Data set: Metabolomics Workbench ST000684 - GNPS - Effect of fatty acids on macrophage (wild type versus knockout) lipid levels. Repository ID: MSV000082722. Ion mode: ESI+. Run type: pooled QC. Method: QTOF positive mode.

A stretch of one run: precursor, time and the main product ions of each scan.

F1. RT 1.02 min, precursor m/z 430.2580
mz_array <- c(430.2610, 88.1123, 413.2077, 133.0629, 279.1253, 413.2882, 377.2955, 251.1323, 395.2957, 369.1788)
intensity_array <- c(1.00, 0.69, 0.37, 0.19, 0.13, 0.08, 0.08, 0.07, 0.06, 0.06)

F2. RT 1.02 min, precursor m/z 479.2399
mz_array <- c(479.2402, 419.1818, 449.1761, 461.3430, 438.1891, 303.1260, 461.3614, 449.2027, 419.2608, 477.7223)
intensity_array <- c(1.00, 0.10, 0.02, 0.02, 0.01, 0.01, 0.01, 0.01, 0.01, 0.01)

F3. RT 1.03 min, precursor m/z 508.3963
mz_array <- c(473.3625, 491.3713, 455.3517, 437.3438, 491.2982, 403.3698, 413.3362, 363.2498, 427.3602, 359.2607)
intensity_array <- c(1.00, 0.92, 0.35, 0.30, 0.21, 0.19, 0.16, 0.11, 0.10, 0.10)

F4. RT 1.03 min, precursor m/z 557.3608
mz_array <- c(371.2247, 522.4268, 540.4296, 522.4030, 497.3273, 101.1067, 456.2823, 486.3920, 504.4024, 279.1250)
intensity_array <- c(1.00, 0.87, 0.78, 0.49, 0.43, 0.42, 0.41, 0.40, 0.24, 0.24)

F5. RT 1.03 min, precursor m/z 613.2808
mz_array <- c(335.1245, 613.2737, 301.1400, 596.1699, 540.0914)
intensity_array <- c(1.00, 0.21, 0.12, 0.06, 0.02)

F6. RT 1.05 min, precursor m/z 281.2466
mz_array <- c(151.0277, 150.0253, 149.0217, 281.2476, 207.0898, 206.0895, 205.0899, 57.0714, 121.0265, 263.2366)
intensity_array <- c(1.00, 0.82, 0.52, 0.34, 0.18, 0.10, 0.06, 0.05, 0.05, 0.05)

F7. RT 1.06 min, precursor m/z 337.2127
mz_array <- c(59.0623, 337.2124, 133.0630, 187.1086, 119.0834, 159.1141, 216.9466, 279.0882, 279.1063, 305.2122)
intensity_array <- c(1.00, 0.92, 0.14, 0.08, 0.07, 0.06, 0.04, 0.03, 0.03, 0.03)

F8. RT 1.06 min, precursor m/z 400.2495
mz_array <- c(88.1124, 400.2498, 133.0641, 233.1167, 337.1814, 383.1832, 300.1622, 187.1097, 365.3112, 249.1095)
intensity_array <- c(1.00, 0.77, 0.17, 0.15, 0.08, 0.06, 0.05, 0.04, 0.04, 0.03)

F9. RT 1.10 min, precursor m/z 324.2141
mz_array <- c(324.2153, 279.1603, 149.0183, 289.2140, 149.0267, 306.2602, 205.0912, 307.2298, 161.1281, 223.1079)
intensity_array <- c(1.00, 0.41, 0.31, 0.30, 0.25, 0.17, 0.16, 0.12, 0.09, 0.07)

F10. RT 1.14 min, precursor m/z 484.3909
mz_array <- c(484.3837, 467.3671, 431.3513, 449.3629, 403.3569, 413.3384, 88.1112, 327.2011, 421.3641, 389.3412)
intensity_array <- c(1.00, 0.87, 0.53, 0.45, 0.28, 0.26, 0.11, 0.10, 0.08, 0.08)

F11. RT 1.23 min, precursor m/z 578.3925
mz_array <- c(520.3403, 578.3948, 184.0726, 502.3266, 104.1065)
intensity_array <- c(1.00, 0.16, 0.14, 0.08, 0.02)

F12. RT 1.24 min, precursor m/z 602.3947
mz_array <- c(544.3400, 602.3879, 184.0727, 526.3301, 104.1065)
intensity_array <- c(1.00, 0.18, 0.11, 0.05, 0.02)

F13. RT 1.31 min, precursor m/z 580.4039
mz_array <- c(522.3455, 580.4000, 521.3440, 184.0710, 550.3027, 504.3352, 302.1423, 301.1405, 550.8029, 104.1075)
intensity_array <- c(1.00, 0.18, 0.16, 0.07, 0.05, 0.05, 0.03, 0.03, 0.03, 0.02)

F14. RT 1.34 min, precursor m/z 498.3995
mz_array <- c(184.0726, 185.0770, 186.0779, 327.2026, 480.3390, 481.3787, 124.9996, 133.0877, 86.0965, 177.1148)
intensity_array <- c(1.00, 0.46, 0.32, 0.15, 0.13, 0.10, 0.04, 0.03, 0.03, 0.02)

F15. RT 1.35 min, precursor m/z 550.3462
mz_array <- c(550.3492, 491.2765, 533.2601, 119.0855, 361.2701, 104.1077, 533.3690, 477.2188, 161.0174, 507.2564)
intensity_array <- c(1.00, 0.29, 0.20, 0.05, 0.03, 0.03, 0.03, 0.03, 0.02, 0.02)

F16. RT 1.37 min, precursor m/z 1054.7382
mz_array <- c(542.3221, 1054.7306, 518.3182, 483.2503, 520.3376, 459.2515, 543.3292)
intensity_array <- c(1.00, 0.88, 0.19, 0.08, 0.03, 0.02, 0.02)

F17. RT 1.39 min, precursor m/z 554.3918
mz_array <- c(496.3409, 184.0731, 554.3912, 478.3308, 519.4061, 537.4177)
intensity_array <- c(1.00, 0.41, 0.18, 0.03, 0.02, 0.02)

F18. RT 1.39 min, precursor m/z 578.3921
mz_array <- c(520.3404, 578.3926, 184.0729, 502.3290, 451.1657, 561.2743, 104.1067)
intensity_array <- c(1.00, 0.17, 0.10, 0.06, 0.02, 0.02, 0.02)

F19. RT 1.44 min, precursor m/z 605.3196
mz_array <- c(547.3575, 605.3234, 546.3561, 184.0719, 529.3422, 545.3172, 59.0632)
intensity_array <- c(1.00, 0.63, 0.09, 0.09, 0.05, 0.04, 0.03)

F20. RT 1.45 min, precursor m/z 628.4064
mz_array <- c(570.3576, 628.4069, 184.0722, 552.3505, 593.4791, 497.3438, 611.4872, 496.3326)
intensity_array <- c(1.00, 0.18, 0.07, 0.05, 0.04, 0.04, 0.04, 0.03)

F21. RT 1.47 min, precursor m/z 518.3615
mz_array <- c(459.2483, 313.2742, 104.1076, 146.9814)
intensity_array <- c(1.00, 0.17, 0.11, 0.10)

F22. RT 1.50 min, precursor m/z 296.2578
mz_array <- c(149.0225, 279.1570, 205.0835, 296.2588, 121.0278)
intensity_array <- c(1.00, 0.19, 0.18, 0.04, 0.04)

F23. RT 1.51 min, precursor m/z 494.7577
mz_array <- c(441.3385, 459.3472, 478.3057, 477.3546, 229.0022, 365.1796, 283.2675, 281.1552, 478.3443, 477.3755)
intensity_array <- c(1.00, 0.59, 0.43, 0.43, 0.36, 0.30, 0.27, 0.27, 0.26, 0.26)

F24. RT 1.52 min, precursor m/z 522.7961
mz_array <- c(184.0723, 522.8033, 185.0751, 478.3271, 504.3466, 124.9993, 505.3509, 86.0967, 493.2532, 104.1068)
intensity_array <- c(1.00, 0.20, 0.10, 0.08, 0.06, 0.05, 0.04, 0.03, 0.03, 0.02)

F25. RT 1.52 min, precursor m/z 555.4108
mz_array <- c(497.3438, 496.3403, 184.0730, 479.3329, 185.0771, 104.1069)
intensity_array <- c(1.00, 0.13, 0.11, 0.07, 0.03, 0.02)

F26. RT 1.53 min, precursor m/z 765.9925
mz_array <- c(518.3217, 459.2468, 765.9871, 519.3254, 460.2536)
intensity_array <- c(1.00, 0.28, 0.19, 0.13, 0.03)

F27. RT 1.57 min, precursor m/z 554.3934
mz_array <- c(496.3394, 184.0726, 554.3932, 478.3299, 104.1067)
intensity_array <- c(1.00, 0.14, 0.13, 0.09, 0.03)

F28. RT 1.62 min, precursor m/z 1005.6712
mz_array <- c(1005.6739, 997.6801, 518.3214, 496.3440, 998.6942, 502.3484, 519.3235, 459.2462, 991.6836, 510.3454)
intensity_array <- c(1.00, 0.23, 0.23, 0.06, 0.06, 0.05, 0.04, 0.03, 0.03, 0.02)

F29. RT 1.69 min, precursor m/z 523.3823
mz_array <- c(184.0730, 505.3488, 185.0760, 104.1074, 124.9997, 340.2939, 105.1108, 521.6907, 86.0973, 446.2752)
intensity_array <- c(1.00, 0.60, 0.30, 0.19, 0.06, 0.05, 0.05, 0.04, 0.04, 0.03)

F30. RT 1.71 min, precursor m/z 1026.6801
mz_array <- c(544.3354, 523.3654, 545.3331, 524.3565, 522.3510, 518.3387, 546.3493, 492.3373, 485.2580, 528.3669)
intensity_array <- c(1.00, 0.31, 0.28, 0.18, 0.17, 0.17, 0.14, 0.12, 0.11, 0.11)

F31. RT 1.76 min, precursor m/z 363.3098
mz_array <- c(195.1211, 89.0579, 251.0516, 251.0388, 133.0840, 149.0237, 242.9544, 235.1667, 345.1550, 345.3045)
intensity_array <- c(1.00, 0.29, 0.28, 0.26, 0.22, 0.13, 0.11, 0.11, 0.09, 0.09)

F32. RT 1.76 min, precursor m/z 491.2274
mz_array <- c(435.1729, 229.0014, 491.2336, 183.0414, 379.1079, 165.0315, 456.3540, 117.0078, 147.0208, 379.1639)
intensity_array <- c(1.00, 0.47, 0.37, 0.15, 0.11, 0.09, 0.09, 0.07, 0.03, 0.03)

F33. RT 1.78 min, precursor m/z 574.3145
mz_array <- c(279.1581, 149.0228, 205.0869, 557.2949, 119.0854, 574.3110, 421.2002, 184.0716, 423.2207, 539.2678)
intensity_array <- c(1.00, 0.53, 0.44, 0.34, 0.10, 0.08, 0.08, 0.05, 0.05, 0.03)

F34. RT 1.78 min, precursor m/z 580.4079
mz_array <- c(522.3570, 580.4109, 184.0731, 504.3461)
intensity_array <- c(1.00, 0.14, 0.10, 0.07)

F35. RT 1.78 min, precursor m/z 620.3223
mz_array <- c(620.3258, 560.3040, 504.2793, 457.2017, 321.2080, 184.0712, 445.1975, 104.1071, 501.2253, 162.9470)
intensity_array <- c(1.00, 0.12, 0.07, 0.04, 0.04, 0.03, 0.03, 0.03, 0.02, 0.02)

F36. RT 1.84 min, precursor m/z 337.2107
mz_array <- c(59.0621, 337.2139, 320.2899, 151.0946, 319.1964, 152.1005, 89.0596, 170.9934, 279.0834, 90.0616)
intensity_array <- c(1.00, 0.54, 0.38, 0.38, 0.29, 0.26, 0.10, 0.08, 0.06, 0.04)

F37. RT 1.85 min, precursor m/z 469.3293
mz_array <- c(469.3315, 433.3665, 415.3578, 452.3587, 284.1743, 451.3743, 283.1770, 405.3679, 367.3548, 189.1618)
intensity_array <- c(1.00, 0.27, 0.19, 0.06, 0.05, 0.05, 0.04, 0.03, 0.02, 0.02)

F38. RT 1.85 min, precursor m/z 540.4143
mz_array <- c(482.3599, 505.4200, 523.4353, 540.4142, 487.4147, 469.3989, 104.1064, 184.0705, 522.4361)
intensity_array <- c(1.00, 0.16, 0.10, 0.10, 0.08, 0.05, 0.04, 0.03, 0.02)

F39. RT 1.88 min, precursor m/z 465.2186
mz_array <- c(235.1473, 331.1465, 220.1243, 465.2237, 259.0131, 448.3499, 237.1602, 313.1336, 224.1716, 223.1489)
intensity_array <- c(1.00, 0.54, 0.34, 0.31, 0.26, 0.19, 0.14, 0.12, 0.11, 0.11)

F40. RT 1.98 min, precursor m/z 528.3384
mz_array <- c(528.3405, 329.2062, 328.2047, 469.2730, 327.2005, 511.4095, 133.0858, 134.0893, 89.0607, 285.1858)
intensity_array <- c(1.00, 0.60, 0.55, 0.34, 0.26, 0.23, 0.14, 0.09, 0.09, 0.08)

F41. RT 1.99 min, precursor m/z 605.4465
mz_array <- c(325.2150, 532.2819, 74.0957, 326.2137, 59.0617, 102.1255, 303.1519, 509.3048, 327.1324, 327.2319)
intensity_array <- c(1.00, 0.78, 0.66, 0.61, 0.51, 0.28, 0.20, 0.17, 0.14, 0.14)

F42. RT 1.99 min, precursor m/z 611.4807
mz_array <- c(576.4697, 594.4758, 558.4578, 279.2346, 540.4342, 510.3515, 280.2389, 575.4558, 436.3565, 390.3507)
intensity_array <- c(1.00, 0.68, 0.41, 0.08, 0.08, 0.07, 0.07, 0.07, 0.06, 0.06)

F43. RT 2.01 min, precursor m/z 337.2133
mz_array <- c(59.0622, 337.2094, 279.0935, 216.9498, 319.1827, 320.2909, 319.2931)
intensity_array <- c(1.00, 0.56, 0.08, 0.04, 0.03, 0.03, 0.02)

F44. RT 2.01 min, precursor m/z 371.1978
mz_array <- c(59.0628, 353.3099, 330.2446, 336.2978, 133.0641, 129.0549, 329.2343, 165.1596, 267.0093, 123.0825)
intensity_array <- c(1.00, 0.82, 0.51, 0.33, 0.26, 0.14, 0.13, 0.09, 0.09, 0.08)

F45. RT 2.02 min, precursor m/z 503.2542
mz_array <- c(503.2557, 447.1942, 313.1204, 369.1896, 227.0464, 171.1132, 283.1056, 486.3302, 83.0492, 435.1675)
intensity_array <- c(1.00, 0.54, 0.28, 0.11, 0.07, 0.06, 0.06, 0.06, 0.05, 0.04)

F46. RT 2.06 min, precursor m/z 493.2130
mz_array <- c(433.1539, 377.0933, 335.1755, 321.0289, 279.1159, 223.0527, 271.2056, 215.1403, 493.2137, 243.1758)
intensity_array <- c(1.00, 0.37, 0.27, 0.16, 0.15, 0.11, 0.10, 0.07, 0.05, 0.02)

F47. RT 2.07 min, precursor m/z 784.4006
mz_array <- c(433.1552, 489.2178, 506.2437, 784.4057, 377.0889, 279.1559, 335.1764, 279.1701, 271.2006, 321.0294)
intensity_array <- c(1.00, 0.62, 0.32, 0.28, 0.20, 0.08, 0.07, 0.04, 0.04, 0.03)

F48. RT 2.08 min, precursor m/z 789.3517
mz_array <- c(789.3497, 511.1975, 301.1407, 455.1353, 729.2957, 546.3364, 184.0792)
intensity_array <- c(1.00, 0.68, 0.64, 0.23, 0.03, 0.03, 0.01)

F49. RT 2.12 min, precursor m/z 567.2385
mz_array <- c(567.2411, 59.0621, 507.3372, 550.4746, 532.4299, 377.3431, 319.2007, 393.3357, 514.3882, 496.4262)
intensity_array <- c(1.00, 0.13, 0.08, 0.05, 0.05, 0.04, 0.03, 0.03, 0.02, 0.02)

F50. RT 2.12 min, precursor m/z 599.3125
mz_array <- c(599.3129, 531.2755, 119.0847, 69.0456, 397.2054, 263.1273, 219.1745, 133.0635, 411.1760, 307.1229)
intensity_array <- c(1.00, 0.71, 0.11, 0.08, 0.06, 0.05, 0.05, 0.04, 0.03, 0.03)

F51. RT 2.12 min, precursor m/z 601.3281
mz_array <- c(601.3260, 71.0618, 533.2745, 533.3008, 599.4072, 415.2577, 532.2935, 599.4755, 69.0467, 398.2222)
intensity_array <- c(1.00, 0.16, 0.03, 0.03, 0.02, 0.02, 0.02, 0.02, 0.01, 0.01)

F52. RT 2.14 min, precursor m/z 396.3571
mz_array <- c(295.1931, 379.3284, 396.3593, 197.1270, 196.1262, 195.1255, 355.2446, 89.0573, 134.0882, 355.2185)
intensity_array <- c(1.00, 0.76, 0.71, 0.45, 0.28, 0.19, 0.15, 0.13, 0.13, 0.10)

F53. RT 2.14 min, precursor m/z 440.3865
mz_array <- c(440.3843, 241.1517, 423.3511, 240.1514, 239.1490, 387.3282, 405.3374, 133.0861, 89.0606, 135.0883)
intensity_array <- c(1.00, 0.41, 0.41, 0.33, 0.19, 0.15, 0.13, 0.10, 0.08, 0.07)

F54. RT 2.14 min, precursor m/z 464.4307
mz_array <- c(292.2979, 446.3008, 171.1375, 464.4300, 447.3448, 310.3062, 88.1125, 429.3367, 411.3249, 223.1707)
intensity_array <- c(1.00, 0.56, 0.53, 0.51, 0.50, 0.43, 0.37, 0.34, 0.24, 0.22)

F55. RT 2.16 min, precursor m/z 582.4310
mz_array <- c(524.3704, 184.0721, 582.4246, 506.3545)
intensity_array <- c(1.00, 0.35, 0.24, 0.04)

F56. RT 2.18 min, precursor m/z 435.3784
mz_array <- c(435.3763, 59.0622, 377.2168, 417.3391, 379.1055, 417.3530, 399.3237, 228.9942, 400.3287, 389.3470)
intensity_array <- c(1.00, 0.18, 0.05, 0.04, 0.03, 0.03, 0.03, 0.02, 0.02, 0.02)

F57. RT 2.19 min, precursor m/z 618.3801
mz_array <- c(618.3795, 88.1129, 600.4795, 558.4510, 531.2760, 616.3986, 558.3613, 340.2480, 616.5012)
intensity_array <- c(1.00, 0.19, 0.01, 0.01, 0.01, 0.01, 0.01, 0.01, 0.01)

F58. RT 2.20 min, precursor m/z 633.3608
mz_array <- c(573.4179, 573.3482, 355.2790, 102.1277, 377.1266, 377.2009, 103.0861, 531.2809, 616.1807, 551.4295)
intensity_array <- c(1.00, 0.18, 0.07, 0.05, 0.04, 0.04, 0.03, 0.03, 0.03, 0.02)

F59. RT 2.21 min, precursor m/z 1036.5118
mz_array <- c(531.2755, 1036.5221, 548.2990, 546.3487, 506.3639, 547.3665, 397.1984, 119.0830, 307.1227, 548.3629)
intensity_array <- c(1.00, 0.58, 0.39, 0.08, 0.07, 0.06, 0.06, 0.05, 0.04, 0.04)

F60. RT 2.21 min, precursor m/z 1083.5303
mz_array <- c(553.2562, 1083.5369, 546.3468, 547.3460, 487.2801, 963.6500, 546.3812)
intensity_array <- c(1.00, 0.33, 0.09, 0.05, 0.04, 0.03, 0.02)

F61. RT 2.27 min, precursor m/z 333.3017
mz_array <- c(151.0973, 284.2285, 316.2587, 89.0614, 291.2605, 298.2965, 284.2599, 298.2672, 282.1649, 206.2034)
intensity_array <- c(1.00, 0.44, 0.37, 0.30, 0.27, 0.25, 0.20, 0.18, 0.18, 0.17)

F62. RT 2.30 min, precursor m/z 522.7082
mz_array <- c(184.0726, 504.4139, 504.3467, 504.3829, 504.3297, 505.3999, 104.1087, 487.4319, 459.4120, 301.1435)
intensity_array <- c(1.00, 0.46, 0.31, 0.24, 0.19, 0.16, 0.14, 0.12, 0.12, 0.10)

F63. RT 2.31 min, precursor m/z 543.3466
mz_array <- c(543.3461, 506.3607, 104.1067, 513.8033, 459.2177, 506.3064, 503.2430, 447.2158, 341.3018, 162.9450)
intensity_array <- c(1.00, 0.13, 0.08, 0.06, 0.04, 0.03, 0.02, 0.02, 0.02, 0.02)

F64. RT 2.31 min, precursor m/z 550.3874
mz_array <- c(550.3815, 184.0726, 533.2821, 119.0840, 506.3576, 237.1623, 532.3674, 413.1959, 120.0864, 309.1413)
intensity_array <- c(1.00, 0.33, 0.30, 0.10, 0.08, 0.04, 0.03, 0.03, 0.03, 0.03)

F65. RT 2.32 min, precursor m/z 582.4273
mz_array <- c(524.3716, 582.4257, 184.0729, 506.3604, 104.1070)
intensity_array <- c(1.00, 0.13, 0.11, 0.09, 0.03)

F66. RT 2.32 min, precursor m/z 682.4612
mz_array <- c(622.3372, 554.3354, 682.4512, 554.8407, 104.1060, 562.3155, 605.1857, 543.3527, 546.3489, 262.0832)
intensity_array <- c(1.00, 0.97, 0.32, 0.18, 0.13, 0.11, 0.09, 0.09, 0.07, 0.07)

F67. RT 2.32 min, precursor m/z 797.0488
mz_array <- c(546.3534, 524.3692, 797.0387, 487.2787, 547.3533, 525.3732, 506.3585, 184.0732, 488.2742, 104.1080)
intensity_array <- c(1.00, 0.74, 0.21, 0.17, 0.14, 0.12, 0.05, 0.05, 0.03, 0.03)

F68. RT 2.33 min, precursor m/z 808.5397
mz_array <- c(546.3517, 547.3555, 808.5419, 487.2798, 488.2803, 449.2597, 543.3484, 104.1074)
intensity_array <- c(1.00, 0.48, 0.36, 0.22, 0.13, 0.05, 0.04, 0.02)

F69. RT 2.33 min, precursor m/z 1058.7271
mz_array <- c(1058.7220, 1047.7347, 1048.7391, 524.3694, 546.3510, 525.3747, 547.3584, 506.3638, 538.3793, 966.5864)
intensity_array <- c(1.00, 0.55, 0.17, 0.16, 0.11, 0.03, 0.02, 0.02, 0.01, 0.01)

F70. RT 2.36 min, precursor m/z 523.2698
mz_array <- c(523.2726, 506.3594, 505.4259, 184.0737, 59.0629, 487.4157, 469.4004, 463.3128, 403.2112, 505.3511)
intensity_array <- c(1.00, 0.27, 0.25, 0.11, 0.10, 0.07, 0.06, 0.05, 0.02, 0.02)

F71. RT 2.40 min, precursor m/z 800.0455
mz_array <- c(546.3545, 800.0510, 530.3770, 487.2805, 547.3564, 471.3044, 524.3678, 531.3829, 104.1072, 488.2749)
intensity_array <- c(1.00, 0.36, 0.29, 0.21, 0.17, 0.11, 0.07, 0.04, 0.04, 0.04)

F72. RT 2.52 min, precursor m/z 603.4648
mz_array <- c(603.4714, 321.2095, 323.2770)
intensity_array <- c(1.00, 0.89, 0.02)

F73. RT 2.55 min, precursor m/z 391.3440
mz_array <- c(149.0233, 167.0340, 279.1566, 195.1214, 133.0898, 309.2049, 251.0451, 121.0295, 113.1324, 71.0867)
intensity_array <- c(1.00, 0.11, 0.09, 0.06, 0.04, 0.04, 0.04, 0.04, 0.02, 0.02)

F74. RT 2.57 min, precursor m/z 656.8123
mz_array <- c(639.3137, 640.3149, 637.3055, 583.2524, 581.2396, 584.2531, 656.8098, 582.2483, 654.3367, 638.3080)
intensity_array <- c(1.00, 0.99, 0.84, 0.43, 0.36, 0.26, 0.20, 0.13, 0.13, 0.13)

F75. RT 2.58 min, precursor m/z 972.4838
mz_array <- c(637.3068, 638.3120, 654.3342, 972.4857, 581.2430, 655.3367, 525.1799, 582.2458)
intensity_array <- c(1.00, 0.34, 0.31, 0.19, 0.16, 0.06, 0.03, 0.02)

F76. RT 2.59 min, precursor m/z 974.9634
mz_array <- c(637.3058, 659.2890, 974.9577, 638.3046, 654.3316, 581.2462, 660.2935, 655.3317, 639.3123, 582.2499)
intensity_array <- c(1.00, 0.76, 0.50, 0.27, 0.19, 0.15, 0.10, 0.04, 0.04, 0.02)

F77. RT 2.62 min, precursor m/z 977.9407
mz_array <- c(977.9406, 659.2881, 660.2917, 661.2968, 659.7883)
intensity_array <- c(1.00, 0.86, 0.51, 0.06, 0.05)

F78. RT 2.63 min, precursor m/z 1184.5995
mz_array <- c(531.2760, 1184.6069, 548.2999, 637.3076, 397.2017, 654.3362, 411.1800, 119.0857)
intensity_array <- c(1.00, 0.45, 0.12, 0.08, 0.05, 0.03, 0.03, 0.02)

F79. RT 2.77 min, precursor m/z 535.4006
mz_array <- c(535.4033, 526.8845, 527.3890, 475.3029, 518.3199, 133.0837, 517.4683, 517.4398, 119.0885, 476.3003)
intensity_array <- c(1.00, 0.13, 0.08, 0.06, 0.05, 0.05, 0.04, 0.04, 0.04, 0.03)

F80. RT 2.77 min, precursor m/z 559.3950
mz_array <- c(523.4514, 500.3109, 541.4283, 59.0639, 541.4644, 503.1436, 550.8999, 291.2406, 263.1381, 524.3624)
intensity_array <- c(1.00, 0.98, 0.95, 0.80, 0.64, 0.49, 0.38, 0.37, 0.35, 0.25)

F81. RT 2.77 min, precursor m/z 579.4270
mz_array <- c(301.1384, 579.4242, 561.4866, 570.9070)
intensity_array <- c(1.00, 0.22, 0.09, 0.03)

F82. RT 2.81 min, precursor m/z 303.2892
mz_array <- c(285.1717, 286.2811, 59.0600, 107.0688, 220.9763, 88.1167, 138.9682, 59.0665, 156.0686, 58.0723)
intensity_array <- c(1.00, 0.29, 0.24, 0.21, 0.19, 0.12, 0.10, 0.06, 0.05, 0.03)

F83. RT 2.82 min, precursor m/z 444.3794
mz_array <- c(444.3793, 391.3589, 409.3659, 59.0630, 427.3724, 281.2457, 395.3068, 317.2753, 359.2966, 395.3325)
intensity_array <- c(1.00, 0.48, 0.25, 0.23, 0.21, 0.19, 0.11, 0.08, 0.07, 0.06)

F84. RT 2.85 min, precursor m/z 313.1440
mz_array <- c(149.0229, 91.0540, 313.1457, 205.0853, 239.0660, 65.0398, 245.2301, 121.0290)
intensity_array <- c(1.00, 0.76, 0.51, 0.23, 0.06, 0.04, 0.02, 0.02)

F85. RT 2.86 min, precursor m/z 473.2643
mz_array <- c(473.2660, 59.0626, 88.1133, 455.3425, 301.1352, 195.0943, 430.2894, 424.1267, 413.2305, 438.3991)
intensity_array <- c(1.00, 0.17, 0.06, 0.06, 0.04, 0.03, 0.02, 0.01, 0.01, 0.01)

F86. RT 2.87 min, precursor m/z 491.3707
mz_array <- c(491.3735, 482.8624, 474.3179, 362.1875, 418.2355, 133.0877, 474.3484, 370.7345, 362.2271, 89.0587)
intensity_array <- c(1.00, 0.40, 0.30, 0.22, 0.12, 0.12, 0.09, 0.08, 0.07, 0.06)

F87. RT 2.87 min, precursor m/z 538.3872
mz_array <- c(538.3934, 521.4199, 503.4160, 184.0703, 283.2658, 457.4245, 520.3884, 482.1605, 119.0868, 223.1595)
intensity_array <- c(1.00, 0.36, 0.18, 0.10, 0.09, 0.04, 0.04, 0.04, 0.03, 0.03)

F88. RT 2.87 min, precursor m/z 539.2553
mz_array <- c(539.2542, 159.0779, 483.1960, 231.0792, 522.4246, 253.1204, 175.0155, 107.0475, 521.4128, 504.4100)
intensity_array <- c(1.00, 0.19, 0.18, 0.06, 0.05, 0.05, 0.04, 0.03, 0.03, 0.03)

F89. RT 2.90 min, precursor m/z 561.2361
mz_array <- c(561.2396, 543.4778, 525.4724, 526.8932, 307.2686, 505.1483, 443.3063, 184.0752, 88.1105, 543.5078)
intensity_array <- c(1.00, 0.02, 0.01, 0.01, 0.01, 0.01, 0.01, 0.01, 0.01, 0.01)

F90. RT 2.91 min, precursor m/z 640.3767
mz_array <- c(640.3752, 102.1290, 605.5034, 623.5097, 605.4778, 543.0860, 101.1077, 539.2658, 623.3254, 587.4729)
intensity_array <- c(1.00, 0.16, 0.06, 0.04, 0.04, 0.03, 0.03, 0.02, 0.02, 0.02)

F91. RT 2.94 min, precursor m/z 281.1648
mz_array <- c(151.0278, 150.0261, 149.0217, 281.1653, 207.0906, 206.0882, 205.0870, 121.0292, 122.0334, 127.0891)
intensity_array <- c(1.00, 0.79, 0.61, 0.33, 0.21, 0.08, 0.05, 0.05, 0.05, 0.02)

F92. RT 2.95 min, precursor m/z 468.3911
mz_array <- c(468.3922, 433.3681, 415.3624, 451.3689, 283.1765, 405.3735, 133.0852, 415.3254, 387.3615, 89.0571)
intensity_array <- c(1.00, 0.63, 0.43, 0.40, 0.32, 0.30, 0.10, 0.08, 0.06, 0.05)

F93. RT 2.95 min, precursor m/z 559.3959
mz_array <- c(559.3981, 503.1506, 59.0615, 541.4763, 503.1158, 541.4473, 299.1853, 505.4438, 499.3318, 429.3764)
intensity_array <- c(1.00, 0.12, 0.10, 0.09, 0.03, 0.02, 0.02, 0.02, 0.02, 0.02)

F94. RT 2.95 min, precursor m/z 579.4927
mz_array <- c(301.1409, 561.4941, 544.5173, 301.0926)
intensity_array <- c(1.00, 0.09, 0.04, 0.02)

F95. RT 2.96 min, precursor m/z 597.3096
mz_array <- c(597.3121, 562.4906, 281.2487, 455.1350, 579.5032, 317.2666, 561.4831, 580.5010, 404.3630, 537.2906)
intensity_array <- c(1.00, 0.44, 0.24, 0.17, 0.15, 0.14, 0.14, 0.13, 0.12, 0.11)

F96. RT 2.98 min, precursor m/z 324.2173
mz_array <- c(324.2138, 279.1612, 149.0223, 205.0909, 279.1060, 205.0771, 289.1606, 223.1053, 113.0613, 121.0251)
intensity_array <- c(1.00, 0.47, 0.47, 0.18, 0.08, 0.06, 0.05, 0.05, 0.03, 0.03)

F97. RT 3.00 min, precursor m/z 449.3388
mz_array <- c(449.3438, 59.0628, 431.3617, 431.3417, 432.3548, 99.0479)
intensity_array <- c(1.00, 0.27, 0.11, 0.05, 0.03, 0.01)

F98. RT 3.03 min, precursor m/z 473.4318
mz_array <- c(473.4357, 88.1126, 59.0625, 420.3880, 293.1634, 414.2678, 406.3401, 392.3954, 88.0821)
intensity_array <- c(1.00, 0.62, 0.23, 0.09, 0.04, 0.03, 0.03, 0.03, 0.01)

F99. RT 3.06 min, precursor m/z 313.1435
mz_array <- c(149.0225, 91.0540, 313.1434, 205.0842, 281.2520, 239.0730, 65.0403, 121.0308, 253.2556)
intensity_array <- c(1.00, 0.75, 0.41, 0.28, 0.05, 0.04, 0.02, 0.02, 0.02)

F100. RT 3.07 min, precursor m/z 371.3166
mz_array <- c(59.0620, 371.3196, 268.9761, 354.3434, 88.1116, 129.0518, 259.1885, 326.3299, 353.2742, 101.0600)
intensity_array <- c(1.00, 0.28, 0.17, 0.16, 0.13, 0.12, 0.08, 0.07, 0.05, 0.05)
